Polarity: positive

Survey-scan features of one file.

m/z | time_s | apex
186.983 | 897 | 5.0e1
618.594 | 897 | 4.6e1
621.610 | 897 | 2.8e1
413.276 | 897 | 2.0e1
464.434 | 897 | 1.9e1
286.913 | 897 | 1.9e1
101.967 | 897 | 1.3e1
113.965 | 897 | 1.1e1
550.535 | 898 | 5.1e1
590.567 | 898 | 4.4e1
313.901 | 898 | 2.2e1
490.448 | 898 | 2.0e1
688.675 | 898 | 1.9e1
167.994 | 898 | 1.3e1
653.675 | 898 | 1.2e1
508.487 | 898 | 5.8e1
520.491 | 898 | 5.6e1
564.554 | 898 | 5.6e1
466.439 | 898 | 3.1e1
523.509 | 898 | 3.0e1
142.987 | 898 | 2.9e1
535.501 | 898 | 2.4e1
511.494 | 898 | 2.3e1
493.457 | 898 | 2.0e1
146.983 | 898 | 1.5e1
141.980 | 899 | 7.2e1
496.483 | 899 | 5.7e1
498.502 | 899 | 3.5e1
658.625 | 899 | 3.0e1
138.975 | 899 | 2.9e1
165.989 | 899 | 2.8e1
621.616 | 899 | 2.5e1
528.537 | 899 | 2.2e1
483.476 | 899 | 2.0e1
657.604 | 899 | 1.3e1
673.625 | 899 | 1.1e1
671.629 | 899 | 1.1e1
110.018 | 899 | 2.3e1
114.016 | 899 | 2.1e1
476.429 | 899 | 1.3e1
125.975 | 899 | 1.1e1
524.525 | 900 | 5.9e1
537.511 | 900 | 2.6e1
443.338 | 900 | 1.4e1
608.609 | 900 | 5.7e1
576.548 | 900 | 4.6e1
574.535 | 900 | 3.7e1
588.549 | 900 | 3.6e1
551.541 | 900 | 2.4e1
141.958 | 900 | 2.3e1
652.666 | 900 | 2.0e1
666.685 | 900 | 2.0e1
688.659 | 900 | 1.8e1
718.701 | 900 | 1.3e1
156.995 | 900 | 1.3e1
566.569 | 901 | 5.6e1
512.515 | 901 | 4.9e1
582.602 | 901 | 3.7e1
539.189 | 901 | 2.7e1
519.484 | 901 | 2.1e1
637.632 | 901 | 1.8e1
611.628 | 901 | 1.6e1
624.643 | 901 | 3.9e1
638.643 | 901 | 2.7e1
146.978 | 901 | 2.3e1
642.469 | 901 | 1.8e1
647.639 | 901 | 1.8e1
143.069 | 901 | 1.6e1
178.989 | 901 | 1.3e1
538.542 | 902 | 6.4e1
186.979 | 902 | 5.7e1
494.464 | 902 | 5.5e1
506.470 | 902 | 4.8e1
622.620 | 902 | 4.5e1
604.585 | 902 | 3.9e1
644.613 | 902 | 3.6e1
454.441 | 902 | 2.2e1
635.620 | 902 | 2.2e1
716.713 | 902 | 1.4e1
472.490 | 902 | 1.4e1
245.883 | 902 | 3.2e1
509.489 | 902 | 3.0e1
565.546 | 902 | 2.9e1
470.471 | 902 | 2.6e1
511.508 | 902 | 2.5e1
530.467 | 902 | 2.5e1
500.520 | 902 | 1.9e1
639.683 | 902 | 1.4e1
223.988 | 903 | 6.2e1
468.453 | 903 | 3.5e1
518.463 | 903 | 3.1e1
113.517 | 903 | 1.7e1
702.689 | 903 | 1.6e1
606.601 | 903 | 5.1e1
637.641 | 903 | 2.4e1
556.575 | 903 | 2.0e1
598.639 | 903 | 1.3e1
548.516 | 904 | 6.4e1
630.587 | 904 | 3.7e1
117.959 | 904 | 2.5e1
157.087 | 904 | 2.3e1
499.514 | 904 | 1.8e1
508.273 | 904 | 1.6e1
111.278 | 904 | 1.6e1
661.644 | 904 | 1.8e1
569.583 | 904 | 1.6e1
147.944 | 904 | 1.3e1
505.449 | 904 | 1.2e1
153.962 | 904 | 1.1e1
526.522 | 905 | 4.6e1
532.484 | 905 | 4.6e1
521.489 | 905 | 3.0e1
516.451 | 905 | 2.1e1
456.471 | 905 | 1.7e1
643.600 | 905 | 1.4e1
510.498 | 905 | 7.2e1
145.957 | 905 | 6.7e1
594.585 | 905 | 5.8e1
284.913 | 905 | 3.2e1
544.480 | 905 | 3.1e1
245.880 | 905 | 2.9e1
541.200 | 905 | 2.4e1
100.012 | 906 | 6.7e1
101.072 | 906 | 5.2e1
549.520 | 906 | 3.4e1
611.625 | 906 | 2.1e1
444.459 | 906 | 1.1e1
646.614 | 906 | 3.4e1
651.652 | 906 | 2.2e1
100.959 | 906 | 2.2e1
684.650 | 906 | 1.7e1
588.550 | 907 | 5.2e1
498.506 | 907 | 4.3e1
602.570 | 907 | 3.8e1
518.475 | 907 | 3.4e1
676.676 | 907 | 3.3e1
454.437 | 907 | 2.1e1
114.013 | 907 | 1.9e1
716.721 | 907 | 1.6e1
452.428 | 907 | 1.4e1
538.533 | 907 | 6.8e1
157.084 | 907 | 3.8e1
165.993 | 907 | 3.7e1
525.524 | 907 | 3.6e1
660.637 | 907 | 3.3e1
615.562 | 907 | 2.0e1
103.958 | 907 | 2.0e1
167.986 | 907 | 1.5e1
657.605 | 907 | 1.2e1
638.644 | 908 | 3.5e1
484.482 | 908 | 3.3e1
478.442 | 908 | 3.1e1
561.518 | 908 | 2.9e1
605.582 | 908 | 2.5e1
637.629 | 908 | 2.4e1
678.696 | 908 | 2.2e1
156.992 | 908 | 2.0e1
414.315 | 908 | 1.2e1
580.582 | 908 | 6.3e1
482.470 | 908 | 5.4e1
551.535 | 908 | 3.6e1
117.960 | 908 | 2.9e1
467.440 | 908 | 1.1e1
632.617 | 909 | 4.6e1
138.979 | 909 | 3.9e1
672.636 | 909 | 3.6e1
447.246 | 909 | 2.7e1
651.670 | 909 | 2.1e1
508.492 | 909 | 7.0e1
608.616 | 909 | 5.2e1
622.634 | 909 | 5.1e1
628.590 | 909 | 2.8e1
577.560 | 909 | 2.7e1
621.613 | 909 | 2.6e1
413.268 | 909 | 2.5e1
541.545 | 909 | 2.5e1
114.018 | 909 | 2.3e1
101.968 | 909 | 1.9e1
142.989 | 910 | 4.6e1
660.645 | 910 | 3.4e1
704.710 | 910 | 2.2e1
677.669 | 910 | 2.1e1
558.506 | 910 | 4.5e1
511.505 | 910 | 3.5e1
539.533 | 910 | 3.5e1
583.594 | 910 | 3.2e1
670.624 | 910 | 3.0e1
654.598 | 910 | 2.4e1
224.994 | 910 | 1.6e1
443.327 | 910 | 1.5e1
311.251 | 910 | 1.4e1
306.892 | 910 | 1.3e1
506.468 | 911 | 5.3e1
596.603 | 911 | 5.1e1
546.499 | 911 | 5.1e1
480.452 | 911 | 4.5e1
602.563 | 911 | 4.3e1
624.629 | 911 | 4.3e1
626.621 | 911 | 2.9e1
533.489 | 911 | 2.0e1
